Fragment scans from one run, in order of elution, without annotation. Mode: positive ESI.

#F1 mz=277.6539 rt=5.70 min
High (above 50% of base peak): [91.0535, 89.0584]
Mid (15-50%): [71.0849, 67.0535, 77.0376, 69.0692, 62.9285, 70.0647, 79.0537, 81.0689, 95.0851, 71.0482, 73.0281, 65.0381]

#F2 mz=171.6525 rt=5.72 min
High (above 50% of base peak): [89.0590, 91.0531, 71.0849, 67.0535]
Mid (15-50%): [81.0689, 69.0692, 77.0376, 70.0644, 85.1005, 95.0842, 83.0850, 79.0538, 62.9283, 73.0277]

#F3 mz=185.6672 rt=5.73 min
High (above 50% of base peak): [71.0849, 91.0533, 89.0589, 67.0533]
Mid (15-50%): [81.0690, 69.0693, 85.1006, 77.0378, 95.0850, 70.0645, 83.0846, 73.0274, 71.0490, 93.0684]

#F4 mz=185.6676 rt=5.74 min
High (above 50% of base peak): [89.0587, 71.0849, 67.0536]
Mid (15-50%): [69.0692, 91.0534, 81.0691, 77.0379, 95.0843, 73.0275, 62.9280, 133.0858, 87.0428, 83.0846, 79.0529]

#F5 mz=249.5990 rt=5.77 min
High (above 50% of base peak): [89.0503]
Mid (15-50%): [71.0779, 133.0718, 77.0301, 81.0610, 67.0471, 87.0347, 70.0578, 62.9225, 69.0625, 91.0446, 95.0755, 73.0210, 79.0460]

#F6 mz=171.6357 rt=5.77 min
High (above 50% of base peak): [89.0503]
Mid (15-50%): [71.0779, 67.0469, 91.0444, 73.0210, 70.0578, 62.9222, 133.0721, 77.0302, 69.0624, 81.0614, 87.0344, 95.0757, 71.0420]

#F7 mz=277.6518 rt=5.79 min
High (above 50% of base peak): [89.0588]
Mid (15-50%): [133.0843, 91.0532, 69.0692, 71.0847, 70.0645, 62.9281, 77.0381, 81.0683, 67.0534, 87.0429, 95.0842, 71.0488, 73.0270]

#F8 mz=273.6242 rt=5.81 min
High (above 50% of base peak): [89.0590]
Mid (15-50%): [133.0847, 71.0849, 87.0432, 67.0536, 70.0641, 81.0689, 69.0689, 77.0380]
Low (below 15%): [62.9279, 73.0279, 71.0483, 60.0802, 79.0534]

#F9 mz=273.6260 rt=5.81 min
High (above 50% of base peak): [89.0589]
Mid (15-50%): [133.0850, 67.0538, 71.0850, 62.9282, 70.0645, 77.0379, 87.0433, 69.0689, 91.0534, 60.0802]
Low (below 15%): [79.0531, 95.0847, 73.0278]

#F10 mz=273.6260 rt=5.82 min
High (above 50% of base peak): [89.0588]
Mid (15-50%): [71.0849, 133.0844, 60.0799, 77.0377, 69.0695, 67.0534, 87.0431, 91.0536]
Low (below 15%): [81.0687, 73.0277, 79.0531, 70.0644, 62.9282]

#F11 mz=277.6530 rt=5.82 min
High (above 50% of base peak): [89.0588]
Mid (15-50%): [60.0801, 133.0842, 71.0846, 69.0687]
Low (below 15%): [81.0687, 67.0534, 77.0378, 73.0276, 87.0434, 62.9281, 70.0641, 95.0840, 79.0531]

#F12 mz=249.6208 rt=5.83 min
High (above 50% of base peak): [89.0589]
Mid (15-50%): [60.0800, 67.0534, 133.0846, 69.0694]
Low (below 15%): [77.0377, 71.0848, 81.0686, 62.9283, 87.0436, 91.0537, 73.0281, 79.0531, 71.0483]

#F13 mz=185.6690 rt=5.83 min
High (above 50% of base peak): [89.0587]
Mid (15-50%): [60.0801, 133.0849, 69.0694, 67.0530, 81.0693]
Low (below 15%): [87.0433, 62.9281, 71.0852, 70.0640, 91.0534, 95.0843, 73.0275, 77.0375]

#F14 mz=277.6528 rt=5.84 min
High (above 50% of base peak): [89.0588]
Mid (15-50%): [60.0801, 133.0842, 71.0846, 67.0536]
Low (below 15%): [69.0684, 70.0651, 87.0434, 73.0278, 91.0539, 81.0697, 79.0532, 109.0997, 77.0376]

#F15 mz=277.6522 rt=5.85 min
High (above 50% of base peak): [89.0587]
Mid (15-50%): [60.0801, 133.0847]
Low (below 15%): [87.0437, 67.0534, 71.0851, 69.0690, 95.0846, 81.0691, 91.0529, 79.0534, 77.0375, 70.0644, 109.0995]

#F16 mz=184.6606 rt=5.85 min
High (above 50% of base peak): [89.0587]
Mid (15-50%): [67.0533, 133.0849]
Low (below 15%): [60.0799, 71.0846, 69.0691, 87.0432, 81.0689, 91.0530, 70.0649, 77.0381, 83.0845, 109.0999, 62.9280]

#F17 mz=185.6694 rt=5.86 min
High (above 50% of base peak): [89.0589]
Mid (15-50%): [133.0848, 67.0535]
Low (below 15%): [69.0694, 71.0850, 87.0435, 60.0800, 70.0646, 77.0373, 62.9283, 81.0691, 73.0272, 95.0841, 91.0536]

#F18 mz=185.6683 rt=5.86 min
High (above 50% of base peak): [89.0588]
Mid (15-50%): [133.0852, 67.0533, 69.0694, 71.0848]
Low (below 15%): [87.0432, 77.0376, 91.0534, 62.9282, 60.0801, 73.0273, 81.0694, 79.0530, 95.0847]

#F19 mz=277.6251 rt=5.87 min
High (above 50% of base peak): [89.0501]
Mid (15-50%): [69.0623, 71.0778, 67.0468, 133.0716]
Low (below 15%): [81.0609, 73.0200, 87.0350, 62.9220, 91.0446, 83.0760, 70.0578, 95.0752, 79.0460]

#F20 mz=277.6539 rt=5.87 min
High (above 50% of base peak): [89.0588]
Mid (15-50%): [69.0694, 71.0848, 133.0849]
Low (below 15%): [67.0536, 87.0434, 81.0690, 83.0846, 62.9280, 77.0378, 91.0533, 73.0280, 95.0849, 60.0800]

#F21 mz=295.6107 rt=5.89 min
High (above 50% of base peak): [89.0503]
Mid (15-50%): [71.0780, 69.0624, 67.0467, 81.0612, 133.0721]
Low (below 15%): [95.0756, 73.0204, 77.0310, 87.0349, 83.0767, 62.9222, 70.0580, 85.0919]

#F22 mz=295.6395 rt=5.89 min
High (above 50% of base peak): [89.0588]
Mid (15-50%): [69.0691, 71.0845, 133.0849]
Low (below 15%): [67.0535, 87.0433, 83.0846, 95.0847, 81.0690, 77.0375, 91.0534, 79.0532, 73.0277, 70.0655]

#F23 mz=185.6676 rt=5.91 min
High (above 50% of base peak): [89.0588]
Mid (15-50%): [69.0690, 71.0849, 133.0850]
Low (below 15%): [91.0538, 70.0644, 67.0532, 87.0433, 83.0846, 81.0690, 77.0380, 95.0842, 73.0279, 62.9285]

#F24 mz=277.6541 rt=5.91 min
High (above 50% of base peak): [89.0589]
Mid (15-50%): [71.0847, 69.0692, 73.0278]
Low (below 15%): [133.0847, 67.0536, 81.0691, 77.0378, 70.0650, 91.0537, 62.9282, 87.0427, 79.0531, 83.0844]

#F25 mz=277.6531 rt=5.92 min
High (above 50% of base peak): [89.0589]
Mid (15-50%): [71.0849, 69.0688, 67.0533, 133.0846, 81.0690]
Low (below 15%): [62.9281, 91.0536, 73.0278, 70.0647, 85.1006, 87.0432, 95.0849, 77.0381]

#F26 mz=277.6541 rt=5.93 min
High (above 50% of base peak): [89.0589]
Mid (15-50%): [71.0848, 133.0850, 69.0691, 67.0531]
Low (below 15%): [81.0689, 70.0645, 87.0433, 91.0537, 79.0537, 77.0379, 95.0841, 62.9281, 85.0999]

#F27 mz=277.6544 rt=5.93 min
High (above 50% of base peak): [89.0589]
Mid (15-50%): [71.0850, 69.0694, 67.0533, 95.0844]
Low (below 15%): [133.0849, 62.9284, 91.0530, 70.0650, 81.0686, 87.0430, 83.0847, 77.0376, 73.0275]

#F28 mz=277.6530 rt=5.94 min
High (above 50% of base peak): [89.0588]
Mid (15-50%): [71.0847, 69.0693, 133.0847, 67.0532]
Low (below 15%): [62.9283, 77.0377, 87.0430, 91.0534, 95.0843, 85.1001, 73.0271, 81.0689, 79.0533]

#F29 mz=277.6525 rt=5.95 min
High (above 50% of base peak): [89.0590]
Mid (15-50%): [71.0847, 69.0691, 133.0842, 67.0536, 62.9280, 77.0380]
Low (below 15%): [83.0848, 85.1001, 95.0846, 81.0690, 87.0430, 91.0530, 71.0486]

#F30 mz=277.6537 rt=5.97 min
High (above 50% of base peak): [89.0588]
Mid (15-50%): [119.0841, 71.0851, 69.0691, 67.0535, 62.9285, 81.0689, 133.0845, 87.0434, 77.0376, 91.0536]
Low (below 15%): [70.0646, 85.1001, 83.0849]

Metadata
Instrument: 6540 Q-TOF LC/MS
Preparation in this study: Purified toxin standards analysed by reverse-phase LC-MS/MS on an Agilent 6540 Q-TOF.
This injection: run type: standard; material: gambierone
Project: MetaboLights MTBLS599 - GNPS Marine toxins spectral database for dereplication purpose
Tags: GNPS Metabolomics MetaboLights
Repository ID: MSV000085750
